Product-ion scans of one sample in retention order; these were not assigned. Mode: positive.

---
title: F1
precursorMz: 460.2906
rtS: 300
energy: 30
mz: [119.0851,88.1121,119.9862,57.0555]
relInt: [1.00,0.92,0.40,0.38]

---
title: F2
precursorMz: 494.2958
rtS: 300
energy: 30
mz: [59.0602,102.0917,202.1094,136.1740]
relInt: [1.00,0.84,0.70,0.60]

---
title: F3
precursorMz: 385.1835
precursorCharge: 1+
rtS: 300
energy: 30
mz: [123.0415,97.0647,184.0723,59.0605,88.1119,77.8779,62.0080,268.3258]
relInt: [1.00,0.79,0.78,0.61,0.48,0.46,0.42,0.41]

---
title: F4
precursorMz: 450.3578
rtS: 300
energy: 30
mz: [60.0810,88.1121,59.0603,99.0442]
relInt: [1.00,0.90,0.80,0.38]

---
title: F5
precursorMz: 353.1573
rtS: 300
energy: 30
mz: [353.1537,265.1424,156.4222,123.0797,155.6343]
relInt: [1.00,0.93,0.79,0.72,0.66]

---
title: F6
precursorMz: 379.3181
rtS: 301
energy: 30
mz: [99.0438,270.9868,167.8790,123.9217]
relInt: [1.00,0.80,0.75,0.66]

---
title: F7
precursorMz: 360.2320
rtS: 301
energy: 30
mz: [360.2322,88.1123,99.0442,123.1172,281.2880]
relInt: [1.00,0.19,0.07,0.07,0.06]

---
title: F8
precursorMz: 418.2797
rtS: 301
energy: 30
mz: [133.0758,88.1119,68.8986,396.1545]
relInt: [1.00,0.89,0.50,0.44]

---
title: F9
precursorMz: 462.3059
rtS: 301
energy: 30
mz: [88.1120,102.1276,59.0603,242.2711]
relInt: [1.00,0.82,0.62,0.44]

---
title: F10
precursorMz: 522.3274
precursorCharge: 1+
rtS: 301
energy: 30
mz: [88.1120,98.7533,123.2926,372.5342,155.2525]
relInt: [1.00,0.55,0.53,0.47,0.46]

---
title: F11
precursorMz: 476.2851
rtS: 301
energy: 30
mz: [88.1120,59.0604,97.0643,214.9088,205.9574,205.9334,139.0655,215.8369,202.0132]
relInt: [1.00,0.77,0.64,0.50,0.42,0.41,0.40,0.40,0.38]

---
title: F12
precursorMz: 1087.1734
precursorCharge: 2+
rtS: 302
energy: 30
mz: [1087.1820,216.1226,298.2014,166.1590,581.3842,1088.6815,499.3046,1877.1448,285.1799,817.0196,616.8823,763.8043,202.1077,260.1506,385.8153,408.4629,220.3691,393.7803]
relInt: [1.00,0.92,0.60,0.30,0.25,0.23,0.23,0.21,0.21,0.21,0.19,0.18,0.18,0.17,0.17,0.16,0.16,0.16]

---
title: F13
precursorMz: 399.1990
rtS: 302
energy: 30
mz: [125.7045,58.7058,62.9586]
relInt: [1.00,0.98,0.97]

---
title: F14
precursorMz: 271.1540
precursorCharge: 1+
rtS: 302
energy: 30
mz: [113.0598,89.9482,185.0434,174.0953,176.1251]
relInt: [1.00,0.87,0.84,0.80,0.76]

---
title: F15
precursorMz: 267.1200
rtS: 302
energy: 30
mz: [267.1208,123.0800,169.0868,170.8032]
relInt: [1.00,0.73,0.62,0.50]

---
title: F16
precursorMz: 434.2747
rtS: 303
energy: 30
mz: [88.1119,74.0962,97.0650,309.6135,130.5309,284.5140,211.3601]
relInt: [1.00,0.58,0.51,0.42,0.41,0.39,0.37]

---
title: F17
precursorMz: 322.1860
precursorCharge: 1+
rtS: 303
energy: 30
mz: [115.3156,193.6934,215.7339,85.6520,309.2974,282.2068]
relInt: [1.00,0.97,0.94,0.92,0.90,0.87]

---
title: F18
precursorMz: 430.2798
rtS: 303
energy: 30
mz: [88.1120,72.8838,141.0918,62.0259]
relInt: [1.00,0.35,0.34,0.32]

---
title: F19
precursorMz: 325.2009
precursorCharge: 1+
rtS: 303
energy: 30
mz: [89.6359]
relInt: [1.00]

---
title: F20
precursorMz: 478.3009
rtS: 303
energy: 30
mz: [88.1119,59.0603,97.0643]
relInt: [1.00,0.05,0.03]

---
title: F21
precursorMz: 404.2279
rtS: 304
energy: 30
mz: [88.1120,186.1010,203.1934,69.0407,68.8818,136.1493]
relInt: [1.00,0.31,0.25,0.24,0.24,0.22]

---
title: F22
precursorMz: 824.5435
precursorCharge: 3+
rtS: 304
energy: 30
mz: [184.0732,824.5386,202.1086,723.4825,476.8182,1144.2469,1143.7196]
relInt: [1.00,0.16,0.04,0.04,0.04,0.04,0.04]

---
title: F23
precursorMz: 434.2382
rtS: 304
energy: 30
mz: [88.1120,74.0966,184.2419,250.0579,61.2964,228.3139,165.5234]
relInt: [1.00,0.71,0.47,0.42,0.42,0.40,0.40]

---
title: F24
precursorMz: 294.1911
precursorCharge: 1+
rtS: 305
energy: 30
mz: [93.8754,52.0796,99.7148,211.2933,134.4476,110.2561,56.1790,214.5220]
relInt: [1.00,0.92,0.90,0.88,0.87,0.83,0.78,0.77]

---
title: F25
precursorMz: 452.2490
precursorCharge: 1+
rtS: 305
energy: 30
mz: [133.0863,89.0601,51.9257,318.3791,196.0093,141.0894]
relInt: [1.00,0.91,0.84,0.77,0.75,0.70]

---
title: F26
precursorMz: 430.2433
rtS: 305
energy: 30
mz: [88.1118,102.1283,411.0016,347.0727,50.0010,126.9707]
relInt: [1.00,0.58,0.40,0.35,0.34,0.34]

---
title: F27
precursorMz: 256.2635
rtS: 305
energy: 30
mz: [256.2636,242.1145,93.8998,72.0118,173.8989]
relInt: [1.00,0.14,0.13,0.13,0.12]

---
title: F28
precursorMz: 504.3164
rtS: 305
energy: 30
mz: [88.1120,59.0603,493.8563,462.2108,74.0968,439.3581]
relInt: [1.00,0.44,0.34,0.32,0.30,0.29]

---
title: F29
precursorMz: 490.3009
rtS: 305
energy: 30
mz: [88.1120,97.0647,59.0602,100.1122,99.0793,117.9047,112.0638]
relInt: [1.00,0.51,0.42,0.39,0.38,0.34,0.34]

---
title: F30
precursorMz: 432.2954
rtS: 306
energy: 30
mz: [88.1120,159.0658,355.2871,113.0593]
relInt: [1.00,0.97,0.77,0.18]

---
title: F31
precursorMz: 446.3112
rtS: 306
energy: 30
mz: [88.1118,102.1279,102.4837,88.1061]
relInt: [1.00,0.39,0.20,0.19]

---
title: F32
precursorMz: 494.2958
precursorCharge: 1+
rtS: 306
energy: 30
mz: [123.1169,99.0440,236.1270,97.0647,77.8845,152.0772,101.0606,141.1657]
relInt: [1.00,0.81,0.77,0.71,0.65,0.62,0.60,0.55]

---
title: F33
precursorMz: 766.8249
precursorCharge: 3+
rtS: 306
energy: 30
mz: [184.0728,766.8252,216.1235,202.1078,695.7956,1001.6369,285.1788,533.3341,1058.6486,1058.1588,284.1868,485.2859,334.7273,1001.1347,617.9081,628.7509,533.8295,1533.4758,696.1149,695.4475,982.5760,674.9313,1002.1349,1151.7427,166.1586,367.2622,426.2718,983.5803]
relInt: [1.00,0.87,0.37,0.18,0.16,0.14,0.14,0.13,0.13,0.12,0.11,0.10,0.10,0.09,0.09,0.08,0.08,0.08,0.08,0.08,0.07,0.07,0.07,0.07,0.07,0.07,0.07,0.07]

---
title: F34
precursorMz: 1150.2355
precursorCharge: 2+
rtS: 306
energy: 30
mz: [1150.2346,216.1226,202.1075,166.1593,285.1822,298.2018,385.2707,499.3033,2116.3350,284.1867,1042.6903,1043.1699,581.3808,467.3479,485.2846,2001.2471,2115.3496,942.6278,1832.1182,942.1200,668.4554,800.5363,184.1687,850.5649,568.3726,782.4870,851.5393,1051.6478]
relInt: [1.00,0.29,0.16,0.14,0.14,0.12,0.11,0.08,0.08,0.08,0.07,0.07,0.06,0.06,0.06,0.06,0.06,0.06,0.05,0.05,0.05,0.05,0.05,0.05,0.05,0.05,0.05,0.05]

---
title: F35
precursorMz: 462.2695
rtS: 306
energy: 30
mz: [88.1120,102.1274,59.0604,99.0439,71.9408,74.0967]
relInt: [1.00,0.52,0.49,0.34,0.34,0.29]

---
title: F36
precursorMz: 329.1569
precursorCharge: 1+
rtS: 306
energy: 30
mz: [329.1581,89.6616,115.2956,88.9102,55.3049,106.0344,85.2774]
relInt: [1.00,0.84,0.74,0.71,0.70,0.64,0.63]

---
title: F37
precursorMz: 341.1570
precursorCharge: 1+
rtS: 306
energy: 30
mz: [341.1538,122.0290,177.8831,50.0303]
relInt: [1.00,0.88,0.82,0.81]

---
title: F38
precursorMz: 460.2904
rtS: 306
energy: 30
mz: [88.1121,119.0854,102.1281,59.0603,240.7727]
relInt: [1.00,0.98,0.66,0.62,0.43]

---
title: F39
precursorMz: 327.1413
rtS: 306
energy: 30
mz: [114.9561,60.4045,80.7141,225.1483,236.5905,209.3775,129.8741]
relInt: [1.00,0.96,0.95,0.91,0.85,0.84,0.83]

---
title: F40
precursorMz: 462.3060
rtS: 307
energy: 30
mz: [88.1121,59.0602,402.3361,101.0595]
relInt: [1.00,0.79,0.55,0.53]

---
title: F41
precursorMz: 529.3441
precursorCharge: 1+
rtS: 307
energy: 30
mz: [417.2180,473.2809,88.1119,267.1140,199.0970,59.0603]
relInt: [1.00,0.60,0.45,0.35,0.32,0.27]

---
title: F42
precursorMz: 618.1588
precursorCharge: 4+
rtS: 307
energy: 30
mz: [618.1579,476.3186,334.7289,762.4868,202.1078,868.5639,717.9656,585.3726,506.6646,335.2284,485.2867,567.3656,860.5563,859.5549,476.8201,718.4658,375.7640,184.1699,506.9994,325.7218,534.3696,224.2560,475.3746,750.5195,960.6047,195.1508,478.4051]
relInt: [1.00,0.40,0.36,0.34,0.29,0.22,0.22,0.22,0.19,0.18,0.18,0.17,0.16,0.15,0.15,0.15,0.15,0.13,0.13,0.13,0.12,0.12,0.11,0.11,0.11,0.11,0.10]

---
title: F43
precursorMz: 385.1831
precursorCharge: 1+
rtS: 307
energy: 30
mz: [97.0647,76.5883,58.4886,243.7188]
relInt: [1.00,0.66,0.57,0.56]

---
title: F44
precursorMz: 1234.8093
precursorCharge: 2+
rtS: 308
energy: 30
mz: [1234.8120,184.1692,385.2695,285.1828,1083.7244,2285.4556,2286.4402,202.1077,668.4448,901.0920,1084.7156,302.1960,467.3446,1043.1781,942.1265,1084.2131,1043.6711,759.9943,2284.5173,367.2566,2002.2722,1151.7638,942.6262,386.2718,292.3587]
relInt: [1.00,0.19,0.15,0.09,0.09,0.09,0.07,0.07,0.07,0.06,0.06,0.06,0.06,0.05,0.05,0.05,0.05,0.05,0.05,0.05,0.04,0.04,0.04,0.04,0.03]

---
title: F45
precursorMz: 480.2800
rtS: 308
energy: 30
mz: [88.1122,113.4126,73.9867,108.2211,287.2924,209.6475,52.6056]
relInt: [1.00,0.32,0.31,0.30,0.29,0.28,0.27]

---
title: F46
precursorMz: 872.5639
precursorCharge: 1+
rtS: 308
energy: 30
mz: [184.0732,872.5615,185.0768,202.1071]
relInt: [1.00,0.07,0.06,0.03]

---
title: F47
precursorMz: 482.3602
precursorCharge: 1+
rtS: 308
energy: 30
mz: [89.0597,133.0857,283.1752,88.1118,62.0600,57.0695,445.6785]
relInt: [1.00,0.94,0.71,0.56,0.55,0.47,0.42]

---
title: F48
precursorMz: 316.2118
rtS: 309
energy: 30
mz: [102.0912,111.0441,216.1220,316.2081]
relInt: [1.00,0.87,0.81,0.73]

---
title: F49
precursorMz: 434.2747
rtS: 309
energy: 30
mz: [88.1121,150.1189,135.5563,204.2125,109.3691,172.2908]
relInt: [1.00,0.35,0.33,0.32,0.32,0.30]

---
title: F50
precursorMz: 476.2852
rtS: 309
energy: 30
mz: [88.1121,59.0603,52.0046,145.8810,405.6736]
relInt: [1.00,0.84,0.67,0.54,0.52]

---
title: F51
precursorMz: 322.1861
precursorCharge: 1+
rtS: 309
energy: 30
mz: [131.0519,111.8454,51.9041,185.9109]
relInt: [1.00,0.84,0.83,0.79]

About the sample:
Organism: Caenorhabditis elegans
Instrument: Thermo Orbitrap ID-X Tribrid
Genotype: osm-8(dr170) mutant
Time: day 1 adult
Method: positive mode lipidomics, C18
Material: whole worms (day 1 adults)
Medium: NGM plates with OP50, 51 mM NaCl
Sample: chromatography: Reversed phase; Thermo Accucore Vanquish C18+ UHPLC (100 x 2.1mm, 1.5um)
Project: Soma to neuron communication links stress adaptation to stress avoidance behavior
